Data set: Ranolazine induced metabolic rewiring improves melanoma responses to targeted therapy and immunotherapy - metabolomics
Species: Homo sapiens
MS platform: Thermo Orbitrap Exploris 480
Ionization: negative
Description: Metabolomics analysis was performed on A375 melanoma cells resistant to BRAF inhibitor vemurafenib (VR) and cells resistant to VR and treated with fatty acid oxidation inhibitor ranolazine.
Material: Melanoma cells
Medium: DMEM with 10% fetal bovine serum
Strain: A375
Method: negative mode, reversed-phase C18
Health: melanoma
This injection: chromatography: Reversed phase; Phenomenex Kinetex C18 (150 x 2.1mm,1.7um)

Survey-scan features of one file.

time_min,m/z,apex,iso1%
2.92,287.994,7.8e4,-
2.92,327.075,6.4e4,-
2.92,655.456,9.5e4,-
2.92,242.176,5.1e4,-
2.92,390.278,1.2e5,-
2.92,133.992,9.3e4,-
2.92,279.127,8.3e4,-
2.93,127.001,3.6e5,-
2.93,299.099,2.3e5,-
2.93,403.325,1.1e5,-
2.93,168.989,7.2e4,-
2.93,393.269,6.7e4,-
2.93,267.233,6.3e5,20
2.93,441.263,5.5e5,-
2.93,445.239,5.1e5,20
2.93,180.034,5.0e5,-
2.93,810.529,4.1e5,-
2.93,427.201,3.9e5,-
2.93,589.336,3.9e5,44
2.93,678.553,3.8e5,-
2.93,653.459,2.9e5,-
2.93,312.172,2.9e5,-
2.93,597.510,2.8e5,-
2.93,340.203,2.8e5,-
2.93,397.254,2.8e5,-
2.93,325.079,2.6e5,-
2.93,457.226,2.2e5,-
2.93,98.731,2.2e5,-
2.93,298.156,2.0e5,-
2.93,381.337,1.8e5,-
2.93,443.259,1.8e5,-
2.93,399.252,1.7e5,-
2.93,821.647,1.6e5,-
2.93,288.073,1.5e5,-
2.93,239.060,1.5e5,-
2.93,91.312,1.2e5,-
2.93,341.270,1.2e5,-
2.93,707.487,1.2e5,-
2.93,897.586,1.1e5,-
2.93,194.906,1.1e5,-
2.93,173.082,1.1e5,-
2.93,269.249,9.5e4,-
2.93,570.331,9.5e4,-
2.93,201.958,9.5e4,-
2.93,259.013,9.3e4,-
2.93,597.528,9.0e4,-
2.93,271.119,8.7e4,-
2.93,471.264,8.7e4,-
2.93,97.327,8.6e4,-
2.93,813.548,8.6e4,-
2.93,98.025,8.4e4,-
2.93,395.293,8.0e4,-
2.93,229.108,7.6e4,-
2.93,466.310,7.6e4,-
2.93,200.986,7.5e4,-
2.93,821.535,7.5e4,-
2.93,160.937,7.0e4,-
2.93,137.941,7.0e4,-
2.93,699.497,6.8e4,-
2.93,393.111,6.8e4,-
2.93,243.087,6.7e4,-
2.93,93.001,6.5e4,-
2.93,277.184,6.3e4,-
2.93,713.496,6.3e4,-
2.93,127.040,6.0e4,-
2.93,118.918,6.0e4,-
2.93,143.035,5.6e4,-
2.93,217.854,5.5e4,-
2.93,561.437,5.4e4,-
2.93,98.842,5.4e4,-
2.94,248.080,1.1e5,-
2.94,838.559,1.0e5,-
2.94,343.267,9.1e4,-
2.94,393.286,8.6e4,-
2.94,454.274,6.8e4,-
2.94,512.290,6.5e4,-
2.94,78.986,5.5e4,-
2.94,201.113,5.3e4,-
2.95,401.291,5.2e5,17
2.95,455.211,1.3e5,-
2.95,377.299,1.1e5,-
2.95,293.179,1.1e5,-
2.95,418.344,9.2e4,-
2.95,469.283,7.8e4,-
2.95,451.292,6.0e4,-
2.95,392.284,1.3e5,-
2.95,97.328,7.3e4,-
2.95,126.965,6.9e4,-
2.96,392.309,2.0e5,-
2.96,135.945,1.5e5,-
2.96,99.926,1.2e5,-
2.96,175.080,6.0e4,-
2.96,311.296,5.6e5,-
2.96,216.854,2.2e5,-
2.96,114.949,6.2e4,-
2.96,487.268,5.7e4,-
2.96,237.098,5.6e4,-
2.96,417.314,7.2e4,-
2.96,159.942,6.4e4,-
2.96,119.035,6.0e4,-
